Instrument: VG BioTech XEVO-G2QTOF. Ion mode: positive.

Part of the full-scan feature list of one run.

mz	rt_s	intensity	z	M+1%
414.044	58	5.3e2	-	-
332.134	58	4.5e2	-	-
174.076	58	9.3e2	-	-
495.015	58	6.0e2	-	-
836.123	58	5.7e2	-	-
265.137	58	4.2e2	-	-
182.079	58	3.8e2	-	-
738.148	58	9.3e2	-	-
147.063	58	8.2e2	-	-
215.139	58	5.8e2	-	-
460.202	58	5.5e2	-	-
361.055	58	4.3e2	-	-
128.033	58	4.0e2	-	-
158.118	58	5.7e2	-	-
294.192	58	4.1e2	-	-
160.108	58	7.1e2	-	-
212.103	58	4.4e2	-	-
146.095	58	5.1e2	-	-
189.039	59	8.4e2	-	-
335.077	59	4.5e2	-	-
186.999	59	4.4e2	-	-
305.999	59	4.0e2	-	-
397.040	59	3.9e2	-	-
256.133	59	4.5e2	-	-
337.097	59	4.5e2	-	-
286.090	59	4.4e2	-	-
202.144	59	7.9e2	-	-
494.010	59	5.8e2	-	-
321.965	59	5.6e2	-	-
277.034	59	4.7e2	-	-
619.215	59	8.3e2	-	-
405.011	59	6.2e2	-	-
158.116	59	6.3e2	-	-
241.155	59	7.9e2	-	-
351.064	59	8.0e2	-	-
256.078	59	3.8e2	-	-
256.129	59	6.9e2	-	-
576.099	59	4.1e2	-	-
405.005	60	5.0e2	-	-
325.119	60	4.3e2	-	-
664.115	60	4.0e2	-	-
321.957	60	3.8e2	-	-
251.142	60	6.2e2	-	-
275.996	60	6.7e2	-	-
249.123	60	5.1e2	-	-
495.013	60	4.8e2	-	-
619.220	60	5.8e2	-	-
175.110	61	4.1e2	-	-
396.034	61	7.0e2	-	-
160.106	61	4.8e2	-	-
351.064	61	5.3e2	-	-
277.029	61	5.4e2	-	-
228.053	61	4.2e2	-	-
187.108	61	4.1e2	-	-
160.063	62	8.6e2	-	-
275.993	62	7.2e2	-	-
205.947	62	6.5e2	1	24
174.116	62	8.8e2	-	-
383.071	62	5.0e2	-	-
174.113	62	5.5e2	-	-
396.037	63	5.8e2	-	-
405.012	63	4.5e2	-	-
160.096	63	5.0e2	-	-
277.937	63	7.5e2	1	17
285.909	63	4.0e2	-	-
150.079	65	3.8e2	-	-
202.954	65	6.5e2	-	-
113.963	65	4.0e2	-	-
177.958	66	4.2e2	-	-
174.120	66	4.4e2	-	-
277.936	67	8.7e2	1	18
322.970	67	5.7e2	-	-
321.962	67	9.4e2	-	-
263.017	67	5.9e2	-	-
138.054	67	4.9e2	-	-
89.023	67	4.1e2	-	-
150.077	67	5.7e2	1	15
188.092	68	1.0e3	-	-
162.077	68	4.1e2	-	-
263.017	68	3.9e2	-	-
335.974	69	4.6e2	-	-
168.051	69	4.5e2	-	-
202.951	70	8.7e2	1	19
162.074	70	4.7e2	-	-
141.957	70	4.8e2	-	-
189.045	70	4.1e2	-	-
111.005	70	5.3e2	-	-
335.979	71	4.9e2	-	-
263.955	71	5.1e2	-	-
176.090	71	4.3e2	-	-
146.114	72	5.5e2	-	-
118.086	72	7.6e2	-	-
148.060	72	4.9e2	-	-
256.080	72	4.6e2	-	-
174.077	72	5.6e2	-	-
393.985	73	3.8e2	1	22
130.966	73	4.5e2	-	-
174.073	73	4.4e2	-	-
124.039	73	7.6e2	-	-
141.959	73	5.8e2	-	-
230.992	73	5.3e2	-	-
152.055	74	4.5e2	-	-
335.940	74	6.6e2	-	-
256.079	74	5.4e2	1	21
141.956	74	3.8e2	-	-
130.050	74	3.9e2	-	-
175.024	74	7.2e2	-	-
393.984	74	7.1e2	-	-
230.989	74	5.7e2	-	-
152.058	74	5.4e2	-	-
146.118	75	8.4e2	-	-
393.991	75	6.3e2	-	-
256.082	75	4.6e2	-	-
146.092	75	6.2e2	-	-
130.087	75	4.0e2	-	-
128.951	76	4.0e2	-	-
201.956	76	3.9e2	-	-
128.950	77	3.8e2	-	-
202.953	77	5.2e2	-	-
160.097	77	9.5e2	-	-
202.950	78	7.1e2	-	-
176.092	78	4.6e2	-	-
133.141	78	5.8e2	-	-
128.106	78	5.0e2	-	-
437.972	78	4.7e2	-	-
202.952	79	5.7e2	-	-
128.951	79	5.0e2	-	-
130.966	79	5.1e2	-	-
188.094	79	4.1e2	-	-
160.134	80	5.3e2	-	-
158.961	80	8.6e2	-	-
175.022	80	4.6e2	-	-
217.083	80	4.0e2	-	-
437.977	80	5.1e2	-	-
393.977	80	4.0e2	-	-
162.078	81	4.4e2	-	-
263.960	81	7.0e2	-	-
188.128	81	4.7e2	-	-
202.953	81	6.7e2	-	-
169.036	81	8.8e2	-	-
269.147	81	3.8e2	-	-
188.092	81	5.7e2	-	-
182.081	82	5.8e2	-	-
437.971	82	4.6e2	-	-
169.034	82	8.3e2	-	-
344.135	82	4.5e2	-	-
120.065	82	4.2e2	-	-
160.098	82	3.8e2	-	-
128.951	83	4.1e2	-	-
158.963	84	5.2e2	-	-
393.992	84	5.0e2	-	-
141.954	84	3.9e2	-	-
263.955	84	7.7e2	-	-
160.095	84	3.9e2	-	-
111.005	84	8.6e2	-	-
128.949	84	4.0e2	-	-
393.985	84	9.1e2	-	-
201.958	84	5.5e2	-	-
130.051	84	5.2e2	-	-
141.959	85	6.0e2	-	-
188.094	85	4.7e2	-	-
230.992	85	5.1e2	-	-
202.952	85	6.0e2	-	-
229.154	85	5.4e2	-	-
175.023	86	7.4e2	-	-
162.079	86	6.3e2	-	-
162.076	86	6.9e2	-	-
335.942	86	7.5e2	-	-
132.136	86	3.8e2	-	-
160.096	86	4.3e2	-	-
437.976	86	1.0e3	-	-
188.128	86	4.0e2	-	-
202.955	87	4.2e2	-	-
335.938	87	5.8e2	-	-
263.957	88	8.9e2	-	-
291.953	88	4.2e2	-	-
202.950	88	4.5e2	-	-
229.157	88	4.3e2	-	-
130.050	89	4.9e2	-	-
160.102	89	4.0e2	-	-
144.102	89	1.0e3	-	-
140.007	89	3.8e2	-	-
230.987	90	5.4e2	-	-
230.991	90	6.3e2	-	-
201.956	90	6.2e2	-	-
335.941	90	8.3e2	-	-
263.952	90	6.1e2	-	-
202.954	90	3.8e2	-	-
394.981	90	3.8e2	-	-
175.024	90	9.0e2	1	15
438.981	90	7.3e2	-	-
409.021	90	5.1e2	-	-
140.005	90	4.0e2	-	-
269.152	91	4.3e2	-	-
263.957	91	8.1e2	-	-
251.139	91	4.2e2	-	-
230.990	91	5.8e2	-	-
130.022	91	5.8e2	-	-
144.103	92	6.5e2	-	-
139.096	92	3.9e2	-	-
